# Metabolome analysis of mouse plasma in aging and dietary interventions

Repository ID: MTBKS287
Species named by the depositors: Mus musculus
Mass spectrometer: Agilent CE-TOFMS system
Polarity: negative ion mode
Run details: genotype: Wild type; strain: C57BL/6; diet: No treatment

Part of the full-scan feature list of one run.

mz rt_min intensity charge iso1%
60.130 4.62 8.5e3 - -
60.202 4.62 6.3e3 - -
118.958 4.62 1.8e3 - -
123.993 4.63 2.1e3 - -
120.173 4.64 7.9e3 - -
92.263 4.65 3.5e3 - -
134.044 4.65 2.6e3 - -
121.689 4.65 1.6e3 - -
60.591 4.66 3.7e3 - -
122.037 4.66 2.9e3 - -
61.163 4.66 2.4e3 - -
120.242 4.67 6.6e3 - -
61.509 4.67 1.8e3 - -
58.941 4.70 4.5e3 - -
118.610 4.70 1.8e3 - -
58.687 4.71 4.1e3 - -
121.843 4.71 1.6e3 - -
92.147 4.73 8.7e3 - -
120.792 4.73 3.0e3 - -
92.515 4.73 1.8e3 - -
60.093 4.74 1.0e4 - -
119.899 4.74 7.6e3 - -
59.959 4.74 7.4e3 - -
61.847 4.74 1.5e3 - -
60.261 4.76 5.7e3 - -
60.718 4.78 3.2e3 - -
96.973 4.79 1.5e3 - -
60.963 4.80 2.5e3 - -
118.223 4.80 2.1e3 - -
60.673 4.81 3.2e3 - -
118.022 4.81 1.8e3 - -
60.184 4.83 6.8e3 - -
121.201 4.84 2.5e3 - -
121.278 4.84 2.2e3 - -
120.173 4.85 8.0e3 - -
118.812 4.85 1.6e3 - -
120.268 4.86 5.7e3 - -
60.392 4.88 4.7e3 - -
106.024 4.88 1.9e3 - -
58.821 4.89 4.1e3 - -
